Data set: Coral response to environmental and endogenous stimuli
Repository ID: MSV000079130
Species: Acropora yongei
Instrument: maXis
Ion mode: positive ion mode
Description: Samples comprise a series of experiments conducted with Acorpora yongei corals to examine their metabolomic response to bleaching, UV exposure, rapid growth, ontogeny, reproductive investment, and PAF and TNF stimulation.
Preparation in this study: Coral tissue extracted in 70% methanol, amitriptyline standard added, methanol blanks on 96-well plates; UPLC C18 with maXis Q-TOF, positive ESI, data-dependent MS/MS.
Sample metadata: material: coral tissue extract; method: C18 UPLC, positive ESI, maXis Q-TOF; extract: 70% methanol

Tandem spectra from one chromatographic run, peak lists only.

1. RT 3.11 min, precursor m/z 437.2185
above 50% of base peak	268.9092,355.3671,179.9078,320.8662,357.2454,359.2531,155.0088,237.1112,375.3437,276.9179,434.7832,361.1605,367.8820,183.9044

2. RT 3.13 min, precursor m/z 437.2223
above 50% of base peak	351.8979,360.9034,313.8149,285.8645,257.0114,418.1924,140.1428,214.9192,293.1242,303.1821,123.0789,179.9078,256.9157,209.0736

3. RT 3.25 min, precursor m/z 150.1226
above 50% of base peak	135.1044
15-50%	134.0957,120.0804
below 15%	136.1064,117.0736,94.0585,121.0889,93.0702,107.0853,148.1149,106.0683,119.0674,128.9857,103.0667

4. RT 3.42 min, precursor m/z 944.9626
above 50% of base peak	107.9787,754.3110,229.2193,899.7333,841.6984,658.0926,767.8168,701.9131,771.6818,862.7173,711.0430,778.7965,896.0181
15-50%	883.0313

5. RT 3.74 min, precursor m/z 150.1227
above 50% of base peak	135.1041
15-50%	134.0968,120.0811,136.1033,91.0556
below 15%	107.0799,116.9357,106.0640,92.0611,122.0976,148.1196,118.0635,106.9061,108.0780

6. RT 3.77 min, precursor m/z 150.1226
above 50% of base peak	135.1044,134.0968
15-50%	150.1266,120.0806,136.1069
below 15%	118.0640,148.1139,106.0662,119.0746,108.0770,121.0870,93.0682,107.0766,134.9453

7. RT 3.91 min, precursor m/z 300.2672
above 50% of base peak	140.1418
15-50%	209.1464,208.2540,212.0100,141.1443,123.0809,264.2379,183.1196,213.9230,217.0439,206.9292,184.0715,263.8775,123.1173

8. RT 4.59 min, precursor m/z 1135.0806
above 50% of base peak	214.1170
15-50%	215.1216,943.9944,944.0065,207.7978,216.1245,134.9984,135.0146,232.1339
below 15%	195.0610,725.8781,944.9938,623.8396,873.7952

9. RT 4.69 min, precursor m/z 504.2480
above 50% of base peak	488.2467,225.1101,265.0979,353.4074,471.2415,334.8467,335.1490,461.2293,488.2940,153.0993,329.1392,470.2484,486.2524,129.0533

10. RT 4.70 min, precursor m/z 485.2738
above 50% of base peak	412.2826,430.2927
15-50%	413.2852,337.2478,338.2465,431.2994
below 15%	470.2792,467.8134,424.2452,448.2997,266.1845,390.1143,449.2742,270.2129

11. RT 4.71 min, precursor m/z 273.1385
above 50% of base peak	271.1855
15-50%	224.1229,107.0826,225.1072,244.1278,263.1831,109.1025,206.1001,177.0735,159.1139,213.1691,113.9864
below 15%	121.0998,147.1163

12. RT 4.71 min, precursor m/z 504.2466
above 50% of base peak	157.0820,263.1347,385.8572,419.1531,277.0867,351.8790,331.0991,404.9338,183.0875,277.2060,211.1591,205.1270,288.9176,296.9354

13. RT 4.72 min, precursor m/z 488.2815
above 50% of base peak	471.2915,470.2832,413.2660,332.8431,249.1126,261.1144,136.9919,354.2310,253.1114,295.1958,456.1700
15-50%	289.9061,367.8855,132.0914

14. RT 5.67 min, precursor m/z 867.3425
above 50% of base peak	453.1654
15-50%	454.1642,456.1621,107.9663,566.8292
below 15%	789.7145,691.1879,394.8730,195.0997,123.0810,549.8256,865.4494,711.7438,226.9502

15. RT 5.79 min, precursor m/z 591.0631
above 50% of base peak	327.0077,329.0062,116.0536
15-50%	381.1958,333.1916,506.3112,450.8427,325.2011,328.0082,379.2206,533.1499,237.1325,306.1797
below 15%	107.9684

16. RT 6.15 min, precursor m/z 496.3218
above 50% of base peak	184.0728
below 15%	124.9996,141.0656,313.2654,231.0946,226.9535,251.1273,326.8977,441.1391,58.0446,337.8949,158.9610,236.1623,323.1663

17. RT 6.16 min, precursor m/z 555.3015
above 50% of base peak	289.1537
15-50%	233.0901
below 15%	290.1549,307.1649

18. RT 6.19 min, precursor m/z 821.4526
above 50% of base peak	289.1526
15-50%	290.1561,307.1631
below 15%	555.3159

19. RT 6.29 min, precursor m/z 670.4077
above 50% of base peak	184.0743
below 15%	185.0749,445.8495,288.9144,330.9110,653.4403,308.8847,422.8324,373.8723,469.3559,141.1672,654.3920,623.3329,652.4152

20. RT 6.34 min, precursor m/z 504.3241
above 50% of base peak	445.2682
15-50%	446.2690,104.1075
below 15%	447.2690

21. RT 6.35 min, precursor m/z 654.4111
above 50% of base peak	184.0716
15-50%	185.0720,618.4111
below 15%	104.1078,423.2122,243.9423,388.2341,380.2022,476.8360,503.2089,478.3364,300.9270,433.2950,504.3568

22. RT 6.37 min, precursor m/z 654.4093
above 50% of base peak	184.0731
below 15%	562.2715,158.9624,504.3389,618.4208,104.0976,282.9179,225.1073,589.7333,652.4488,382.9311,133.0884,134.0821,468.7612

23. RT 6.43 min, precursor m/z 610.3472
above 50% of base peak	184.0727
15-50%	345.8725
below 15%	322.8909,589.4146,185.0775,300.9548,350.9020,133.0793,107.9644,492.7593,543.1829,359.1364,592.7725,175.0325

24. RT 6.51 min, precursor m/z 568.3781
above 50% of base peak	184.0739
15-50%	253.0988,393.2771,226.9562,166.0666,349.2781,265.1660,181.1243,411.2012,225.0624,194.9442,419.8501,129.9842,390.3226

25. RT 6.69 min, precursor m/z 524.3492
above 50% of base peak	184.0742
15-50%	124.9996
below 15%	183.7805,149.0732,185.0796,321.1554,292.8996,398.2702,213.1073,252.1218,342.2955,221.1627,227.2025,233.1049

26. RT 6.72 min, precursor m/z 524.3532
above 50% of base peak	184.0715
15-50%	481.3054,304.9313,201.1139,424.4591,329.1723,421.0097,276.1603,339.9724,125.0006,408.1888,233.0775,305.9087,375.1167

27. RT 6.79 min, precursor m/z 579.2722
above 50% of base peak	184.0723,301.1422
15-50%	302.1483
below 15%	303.1479,461.2732,158.9737,303.1964,577.3477,230.1368,354.9326,103.0810,520.3001,348.2642,235.0842

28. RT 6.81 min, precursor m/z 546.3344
above 50% of base peak	487.2805,104.1066
15-50%	488.2808,146.9814,341.3081
below 15%	211.0959,443.2484,443.8813,263.9913,207.1035,338.0633,221.0975,380.8313,271.3136

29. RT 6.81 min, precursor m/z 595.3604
above 50% of base peak	444.2462,405.2549,200.9474,210.9022,333.1306,295.1176,249.1601,197.0787,505.3543,288.9266,247.1662,363.2857,324.9003,462.0724

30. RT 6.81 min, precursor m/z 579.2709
above 50% of base peak	301.1404
15-50%	302.1442
below 15%	184.0694,236.9276,319.1506,342.1648,303.1436,103.0829,117.0909,303.1962,273.1195,435.1282,509.3888,416.1278

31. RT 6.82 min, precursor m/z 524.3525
above 50% of base peak	184.0723
15-50%	104.1053,185.0767
below 15%	506.3604,341.3011,166.0601,341.3078,258.1112,492.3087,105.1097,345.2509,125.0006,127.0089,309.1647

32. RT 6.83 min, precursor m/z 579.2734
above 50% of base peak	301.1386
below 15%	576.8762,185.0723,172.9508,452.2726,576.3840,309.1297,577.3580,302.1524,369.0397,109.0257,337.2330,378.8375,193.0816

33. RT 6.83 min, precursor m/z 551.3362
above 50% of base peak	437.3310,171.0663,456.8849,351.3159,302.1504,400.3220,544.0365,301.1493,548.3248,441.8582,492.3308,272.1237,503.3607,287.1548

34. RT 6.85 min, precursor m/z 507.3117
above 50% of base peak	504.3296,401.1741,326.2644,113.0560,293.1410,390.9953,353.8641,401.0904,220.0391,371.1642,471.3194,168.0859,505.3467,449.1920

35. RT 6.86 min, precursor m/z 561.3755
above 50% of base peak	220.9331,288.9165,379.1432,462.2386,357.1436,406.8623,264.9165,194.9497,310.9094,393.1034,447.2960,301.1408,539.3254,559.4432

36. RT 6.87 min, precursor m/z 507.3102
above 50% of base peak	443.3153,123.1231,133.0862,277.1003,293.1789,246.1254,127.0762,449.2474,417.3384,223.1054,232.1305,445.2575,322.9088,371.1761

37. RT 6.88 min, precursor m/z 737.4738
above 50% of base peak	184.0782,461.3197,671.4499,435.1862,398.8939,185.0723,735.5298,363.2060,432.3263,490.8483
15-50%	489.3107,668.3784,200.9558,422.9268

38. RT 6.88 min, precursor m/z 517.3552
above 50% of base peak	515.3271,243.9509,158.9610,209.1111,495.3249,439.3436,324.9002,343.1649,132.9897,196.1048,289.1548
15-50%	382.8651,413.2544,189.0790

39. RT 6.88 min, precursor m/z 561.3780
above 50% of base peak	285.1215,178.9563,206.0546,220.9377,410.8870,559.2979,462.2734,312.9203,347.2544,188.0324,304.9034,475.3336,329.1541,369.1888

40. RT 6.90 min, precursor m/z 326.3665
above 50% of base peak	186.2215
15-50%	162.9172,187.2220,172.9431,156.0788,184.2152,95.0835,252.0492,303.9210,80.0075

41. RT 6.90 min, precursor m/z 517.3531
above 50% of base peak	226.9507,213.0580,205.0874,213.0812,319.1507,387.2704,453.1496,224.0935,515.3713,290.1541,155.1032,176.0451,501.2648,107.9686

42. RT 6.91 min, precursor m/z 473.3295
above 50% of base peak	337.1602,124.9962,413.2371,274.9414,402.8668,403.1465,367.2339,107.9686,299.1555,323.1701,428.2068,121.0606,184.0639,411.2948

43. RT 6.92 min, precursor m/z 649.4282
above 50% of base peak	184.0751
15-50%	557.3881,319.1714,293.1547,430.8167,243.9475,335.1892,248.1618,394.2407,226.9488,187.1681,373.2451,485.3474,539.9542

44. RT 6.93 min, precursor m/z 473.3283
above 50% of base peak	108.0884,274.9178,369.2037,301.1305,338.1872,313.1981,179.0652,314.8980
15-50%	371.3099,379.1548,390.1772,353.2018,361.2019,375.2664

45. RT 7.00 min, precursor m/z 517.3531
above 50% of base peak	427.3137,243.9511,209.0768,478.7288,361.9103,289.1551
15-50%	97.0281,479.4127,231.1342,314.0093,133.0840,501.3674,401.2308,404.8746

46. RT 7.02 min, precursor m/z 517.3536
above 50% of base peak	410.8793,174.9563,446.0352,515.3473,344.1613,220.9409,283.9234,158.9687,249.1414,255.1519,243.9294,134.9987,442.1642,459.2365

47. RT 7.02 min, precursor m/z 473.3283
above 50% of base peak	135.1166,177.1268,333.1671,158.9612,407.2447,135.0056,288.9216,132.9646,321.2091,215.0350,457.3322,306.2013
15-50%	465.1709

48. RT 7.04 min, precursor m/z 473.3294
above 50% of base peak	374.0959,286.9021,289.1335,171.9943,334.1957,401.1429,336.8824,224.2186,331.1684,387.3330,315.1528,200.0570,286.9864,382.9275

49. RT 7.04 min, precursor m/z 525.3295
above 50% of base peak	158.9636,492.7904,523.3124,487.3451,471.3850
15-50%	523.4672,377.0232,262.1031,289.1617,418.8279,161.1338,324.9649,441.9087,321.8798

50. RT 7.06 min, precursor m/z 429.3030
above 50% of base peak	240.9512,337.8545,179.1745,312.2938,325.6969,370.9881,371.1645,233.0713,311.2923,125.0028,153.0871,190.9581,230.0701,239.0397

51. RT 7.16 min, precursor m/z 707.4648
above 50% of base peak	662.3795,663.3604
15-50%	349.9561,210.0564,662.3386,208.1082,401.2827,302.0885,547.2867,48.9136,482.2493,292.8998,470.1546,589.2847

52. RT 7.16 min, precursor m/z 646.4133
above 50% of base peak	587.3325,184.0744
15-50%	646.4057,588.3345,643.3671
below 15%	531.3102,589.3137,283.1526,518.4981,463.3410,389.1998,146.9862,309.1755,589.3533

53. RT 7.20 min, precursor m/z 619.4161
above 50% of base peak	328.8795,262.1092,335.2184,239.0303,309.2074,475.2378,184.0682,293.1173,349.0663,319.2213,140.9591,558.4130,226.9503,347.8997

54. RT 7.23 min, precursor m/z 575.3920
above 50% of base peak	517.8074,309.1743,434.8652,460.8524,380.0226,392.3100,457.3260,242.9379,460.3399,349.1547,236.9256,250.0711,513.3879,371.2056

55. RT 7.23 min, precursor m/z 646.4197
above 50% of base peak	184.0726
below 15%	587.3261,425.8610,303.1189,362.8939,588.3517,126.0884,174.9372,466.3900,226.9498,374.9342,531.2667,127.1476,411.8666

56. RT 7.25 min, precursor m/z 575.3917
above 50% of base peak	124.0782,305.2145,120.0786,329.2136,511.3369,154.0484,460.3430,151.0788,321.1570,332.8526,309.2049,517.3759,285.1132,431.8481

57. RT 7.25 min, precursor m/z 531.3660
above 50% of base peak	233.1794,469.2629,232.8544,193.0224,473.2862,308.2364,446.3474,435.2999,135.0024,239.0784,362.8929,471.2827,262.9366,290.1384

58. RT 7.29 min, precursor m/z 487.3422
above 50% of base peak	218.9189,345.8946,328.8977,396.8176,485.2119,129.9866,200.9521,135.0008,364.7967,107.9685,198.9353,300.9151,289.1445,384.1744

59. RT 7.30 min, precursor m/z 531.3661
above 50% of base peak	262.9268,308.9022,275.0698,211.0639,179.0760,449.3190,320.2072,224.9372,335.8894
15-50%	423.3156,330.0898,414.8457,529.3571,289.1479

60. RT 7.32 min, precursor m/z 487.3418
above 50% of base peak	335.2187,403.2980,416.8994,215.0844,226.9625,214.9619,102.0590,457.1189,203.1765,470.3570,290.1505,367.1758,332.7891,311.1450

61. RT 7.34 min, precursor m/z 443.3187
above 50% of base peak	349.7286,192.9406,288.9213,245.1895,397.3134,333.2358,171.0143,247.9426,441.2184,331.1212,354.9585,373.2725,383.1571,329.0818

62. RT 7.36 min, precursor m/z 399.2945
above 50% of base peak	146.0153,127.1121,285.1754,343.2977,301.1689,225.1672,129.9844,236.9123,395.9700
15-50%	269.1380,355.3637,337.2003,218.1130,316.9359

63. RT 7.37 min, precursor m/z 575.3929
above 50% of base peak	301.9189,505.2380,419.7285,465.8619,490.3812,377.8699,544.4500,573.4234,510.3415,515.3847,519.3954,515.3486,230.9193,331.8786

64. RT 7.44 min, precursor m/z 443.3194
above 50% of base peak	175.0034,180.0947,201.1617,153.1191,238.9319,133.0975,259.0605,362.8038,303.1543,441.2983,245.0399,295.1481,162.9475,417.1958

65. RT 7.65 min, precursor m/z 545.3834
above 50% of base peak	377.2163,187.0921,337.2258,294.9433,443.3615,488.3427,323.2236,445.3542,488.2768,151.0381,291.1922,364.8767,256.9190,543.3290

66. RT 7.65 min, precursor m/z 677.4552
above 50% of base peak	336.9416,200.9519,464.7585,407.2965,184.0711,378.3467
15-50%	264.2662,675.4783,575.3478,621.7990,158.9686,252.8965,268.9356,380.2489

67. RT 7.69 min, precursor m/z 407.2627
above 50% of base peak	295.1473
15-50%	281.1693,296.1505,331.2622,266.9027,369.0547,225.0446,149.0252,116.0530,151.1138,284.9634,305.2195,171.1105
below 15%	401.2620

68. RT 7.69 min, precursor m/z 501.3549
above 50% of base peak	104.1057,423.2991,129.9798,158.9592,445.3202,250.1724,217.0648,220.9287,200.9500,293.2468,371.1720,499.2210,185.9992,299.1895

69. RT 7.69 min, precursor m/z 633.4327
above 50% of base peak	184.0723,226.9532,472.8374,362.9317,434.8663,453.8355,402.3431,277.1365,434.9078,288.9245,369.2459,431.3252,515.3751,243.9352

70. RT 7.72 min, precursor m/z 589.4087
above 50% of base peak	251.0484,278.1515,177.0922,519.4135,333.2686,227.0855,270.9760,527.3262,377.2627,491.2938,429.2697,529.2062,554.8498,587.3564

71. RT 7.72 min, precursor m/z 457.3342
above 50% of base peak	295.1894,455.2504,313.2090,358.1678,192.9296,330.1804,213.0491,229.1233,123.0414,350.2276,429.8265,425.1727,198.0157,260.8801

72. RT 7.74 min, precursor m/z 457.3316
above 50% of base peak	256.9097,204.9279,129.9868,267.2283,206.0805,323.1845,313.1917,146.0154,336.8534,411.3191,399.2838,315.2165,383.2899,402.6831

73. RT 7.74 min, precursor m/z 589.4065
above 50% of base peak	489.3199,107.9645,385.2639,587.4068,392.8912,337.9317,503.3210,574.8281,308.1790,363.2745,159.1117,518.3712,276.1505,107.0833

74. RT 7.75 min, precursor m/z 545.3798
above 50% of base peak	237.1085,191.0298,344.2757,153.0504,292.9066,487.3365,529.3348,263.9300,176.1508,213.1074,266.2143,313.1599,543.3874,461.1619

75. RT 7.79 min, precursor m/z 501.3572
above 50% of base peak	157.0502,107.9709,300.0482,326.8663,123.0417,361.1806,226.9492,485.3317,277.1640,363.1425,435.1874,445.3304,467.8109,216.9834

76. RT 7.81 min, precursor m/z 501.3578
above 50% of base peak	158.9678,226.9572,222.1465,370.1880,433.3039,456.2391,237.1147,367.8865
15-50%	435.0995,288.9250,420.8549,275.9291,499.3153,315.9166

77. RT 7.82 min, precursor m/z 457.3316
above 50% of base peak	403.3124,158.9712,360.3069,262.9159,348.9145,162.9402,391.1536,287.8807,135.1143
15-50%	130.0594,373.2101,235.0934,224.0907,417.1925

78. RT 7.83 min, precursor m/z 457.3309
above 50% of base peak	111.0820,252.9374,185.0721,344.2049,199.1513,107.9643,220.9257,403.3136,184.9097,239.0057,244.8903,373.2106,455.2100,341.2428

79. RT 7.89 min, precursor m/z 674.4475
above 50% of base peak	184.0735
15-50%	336.9258,671.4853,185.0863,107.0502,359.2152,173.0423,138.0912,553.8277
below 15%	316.0150,327.2177,331.2223,378.3415,616.8901

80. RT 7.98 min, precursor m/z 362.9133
above 50% of base peak	158.9638,277.1961,296.1850,275.1324,205.1128,232.0818,343.2346,90.9759,232.0605
15-50%	294.9259,325.2085,348.2042,360.4044,226.9383

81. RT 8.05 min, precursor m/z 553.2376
above 50% of base peak	194.9359,419.1818,226.9485,107.0893,342.0484
15-50%	236.9120,128.9607,150.9743,321.1800,307.1138,331.0558,262.9218,551.4371,212.9299

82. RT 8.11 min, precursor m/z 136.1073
above 50% of base peak	121.0885
15-50%	120.0817,106.0655,121.1153,118.0620
below 15%	107.0689,118.0793,94.0655,120.1557,93.0760,108.8783,121.8457,122.1578

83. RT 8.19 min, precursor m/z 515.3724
above 50% of base peak	243.9442
15-50%	158.9642,347.2166,475.1852,174.9453,246.9529,226.9621,177.1119,227.9525,362.9246,251.1583,312.9865,216.0980,337.2397

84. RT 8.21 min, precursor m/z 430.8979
above 50% of base peak	158.9639,226.9519
15-50%	362.2542,227.9557,316.9071,243.0872,428.2477,244.0812,375.3050,429.3104,203.1026,189.1308,247.9925,385.3101

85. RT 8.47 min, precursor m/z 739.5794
above 50% of base peak	381.2979,382.3018
below 15%	294.9362,383.3019,330.9436,301.2239,383.2966,326.8976,430.9079,401.9321,432.3550,737.4736,330.9037,158.9634

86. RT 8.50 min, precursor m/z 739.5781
above 50% of base peak	381.3031
15-50%	184.0753,149.0227,242.9302,294.9340,255.1240,265.9618,605.3709,200.9527,547.3719,620.4570
below 15%	674.5086,733.7955,318.2492

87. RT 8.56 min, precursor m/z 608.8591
above 50% of base peak	200.9510
15-50%	226.9601
below 15%	503.3508,155.1003,158.9667,249.1469,201.9610,336.9156,385.2433,140.9471,98.9307,251.1330,468.8638,470.3560

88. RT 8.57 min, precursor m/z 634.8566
above 50% of base peak	226.9515
15-50%	631.4431,163.0718,251.0826,294.9562,362.9299,106.9554,632.3827
below 15%	363.2621,288.9105,502.4537,315.1131,439.8391,232.8157

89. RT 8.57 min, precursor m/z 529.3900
above 50% of base peak	326.8898,129.9864,513.3884,264.9259,496.3209,393.2017,128.9493,392.8782,394.1928,527.3936,385.2394,481.4526,190.9248,255.9305

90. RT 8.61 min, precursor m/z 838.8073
above 50% of base peak	226.9517,430.9096
15-50%	362.9297,836.6326,158.9649,539.8116,583.8763,415.2839,563.5530,478.3193,637.8511,294.9441,503.3476,469.2615

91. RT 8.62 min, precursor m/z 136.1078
above 50% of base peak	121.0870,120.0795
15-50%	136.1105,134.0971,122.0913,106.0663,119.0740
below 15%	108.0762,118.0620,93.0722,103.0527,105.0767,94.0646,132.0803
